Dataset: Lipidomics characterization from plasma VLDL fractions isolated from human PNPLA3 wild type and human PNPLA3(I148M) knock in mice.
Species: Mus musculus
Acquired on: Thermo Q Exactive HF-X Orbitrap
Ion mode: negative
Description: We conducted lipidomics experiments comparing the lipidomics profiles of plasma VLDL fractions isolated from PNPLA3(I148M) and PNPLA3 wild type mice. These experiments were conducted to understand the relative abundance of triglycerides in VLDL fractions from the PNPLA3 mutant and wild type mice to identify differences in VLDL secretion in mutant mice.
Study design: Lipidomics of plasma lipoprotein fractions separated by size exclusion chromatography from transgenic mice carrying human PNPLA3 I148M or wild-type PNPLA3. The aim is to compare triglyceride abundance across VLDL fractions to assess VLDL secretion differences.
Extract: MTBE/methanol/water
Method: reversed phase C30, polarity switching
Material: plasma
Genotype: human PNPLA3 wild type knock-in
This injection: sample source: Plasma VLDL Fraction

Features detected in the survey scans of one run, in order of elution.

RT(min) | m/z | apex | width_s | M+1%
12.57 | 827.1219 | 8.5e4 | 5 | -
12.57 | 200.9191 | 6.7e4 | 12 | -
12.59 | 909.5739 | 2.0e5 | 10 | 63
12.59 | 826.9804 | 1.0e5 | 5 | -
12.59 | 397.3688 | 8.9e4 | 21 | -
12.59 | 488.9485 | 8.2e4 | 13 | -
12.59 | 244.1067 | 7.1e4 | 9 | -
12.60 | 826.6359 | 2.4e5 | 9 | -
12.60 | 843.5523 | 1.2e5 | 12 | -
12.60 | 246.1212 | 8.7e4 | 8 | -
12.60 | 375.1641 | 8.2e4 | 16 | -
12.62 | 963.5408 | 1.8e5 | 12 | -
12.62 | 675.5218 | 1.1e5 | 5 | -
12.62 | 1031.5307 | 1.0e5 | 9 | -
12.62 | 1024.5070 | 9.6e4 | 10 | -
12.62 | 977.5607 | 8.9e4 | 9 | -
12.63 | 744.5656 | 2.1e5 | 8 | -
12.66 | 920.5654 | 2.2e5 | 11 | 66
12.66 | 358.8991 | 1.2e5 | 18 | -
12.66 | 236.9296 | 1.1e5 | 10 | -
12.66 | 576.8825 | 8.8e4 | 17 | -
12.66 | 213.1446 | 7.7e4 | 8 | -
12.66 | 316.9483 | 7.1e4 | 7 | -
12.68 | 652.8292 | 1.1e5 | 7 | -
12.68 | 582.9089 | 1.0e5 | 22 | -
12.69 | 209.1542 | 1.2e5 | 36 | -
12.69 | 229.0494 | 1.1e5 | 11 | -
12.69 | 640.8104 | 9.1e4 | 19 | -
12.69 | 590.8972 | 8.6e4 | 5 | -
12.69 | 658.8196 | 8.5e4 | 5 | -
12.69 | 296.9821 | 7.9e4 | 6 | -
12.69 | 213.1497 | 6.8e4 | 10 | -
12.71 | 552.9427 | 1.0e5 | 15 | -
12.71 | 249.1146 | 7.0e4 | 5 | -
12.71 | 485.1621 | 6.7e4 | 13 | -
12.72 | 249.0232 | 1.1e5 | 15 | -
12.72 | 649.5535 | 1.1e5 | 26 | -
12.72 | 642.8073 | 7.8e4 | 19 | -
12.74 | 248.7297 | 1.2e5 | 13 | -
12.74 | 362.8758 | 9.0e4 | 10 | -
12.74 | 462.8886 | 8.9e4 | 4 | -
12.74 | 610.8427 | 8.5e4 | 16 | -
12.74 | 548.9482 | 7.6e4 | 9 | -
12.74 | 230.0414 | 6.6e4 | 32 | -
12.75 | 864.5775 | 2.3e5 | 9 | 47
12.75 | 224.9062 | 1.6e5 | 35 | -
12.75 | 916.5429 | 1.1e5 | 12 | 77
12.75 | 422.9366 | 1.1e5 | 36 | -
12.77 | 455.4110 | 1.8e5 | 12 | -
12.77 | 290.1193 | 1.6e5 | 33 | -
12.77 | 294.1795 | 1.4e5 | 11 | -
12.77 | 553.8807 | 1.1e5 | 17 | -
12.77 | 803.1342 | 1.1e5 | 8 | -
12.77 | 953.5612 | 8.9e4 | 13 | -
12.77 | 243.1026 | 7.9e4 | 17 | -
12.78 | 802.9798 | 2.2e5 | 9 | 58
12.78 | 770.9615 | 2.0e5 | 34 | -
12.78 | 527.4668 | 1.1e5 | 57 | -
12.78 | 262.1237 | 1.0e5 | 14 | -
12.78 | 329.1584 | 9.1e4 | 20 | -
12.78 | 521.9161 | 9.1e4 | 16 | -
12.78 | 558.8670 | 9.0e4 | 4 | -
12.78 | 436.9779 | 7.5e4 | 15 | -
12.80 | 200.8969 | 2.5e5 | 11 | -
12.80 | 819.5515 | 1.3e5 | 12 | -
12.80 | 315.0820 | 8.8e4 | 24 | -
12.80 | 301.5265 | 7.1e4 | 31 | -
12.80 | 436.9519 | 7.0e4 | 5 | -
12.80 | 221.1543 | 6.7e4 | 3 | -
12.81 | 885.5737 | 3.1e5 | 12 | 58
12.81 | 499.4358 | 1.2e5 | 50 | -
12.81 | 230.0974 | 1.1e5 | 18 | -
12.81 | 257.1254 | 9.3e4 | 25 | -
12.81 | 551.8833 | 7.8e4 | 12 | -
12.81 | 371.1686 | 6.6e4 | 6 | -
12.83 | 932.5185 | 2.7e5 | 12 | 46
12.83 | 434.9806 | 9.3e4 | 13 | -
12.83 | 802.3986 | 8.4e4 | 9 | -
12.83 | 744.5448 | 8.3e4 | 5 | -
12.83 | 555.8777 | 8.2e4 | 12 | -
12.83 | 538.8384 | 7.6e4 | 16 | -
12.83 | 239.1292 | 6.9e4 | 26 | -
12.84 | 909.5512 | 3.1e5 | 7 | 64
12.84 | 749.5824 | 2.2e5 | 9 | 31
12.84 | 1000.5070 | 1.1e5 | 11 | -
12.84 | 243.1173 | 8.9e4 | 10 | -
12.84 | 894.9460 | 6.7e4 | 8 | -
12.85 | 485.9576 | 9.0e4 | 12 | -
12.85 | 241.0945 | 6.6e4 | 13 | -
12.87 | 939.5406 | 1.9e5 | 16 | -
12.87 | 218.0780 | 1.6e5 | 18 | -
12.87 | 208.0724 | 1.4e5 | 40 | -
12.87 | 820.5532 | 8.5e4 | 6 | -
12.87 | 1007.5325 | 8.2e4 | 17 | -
12.89 | 897.5685 | 1.4e5 | 11 | -
12.89 | 540.8350 | 7.7e4 | 10 | -
12.90 | 772.9591 | 1.3e5 | 59 | -
12.90 | 207.1444 | 8.4e4 | 12 | -
12.91 | 878.5926 | 2.2e5 | 11 | 66
12.91 | 1006.5238 | 1.3e5 | 9 | -
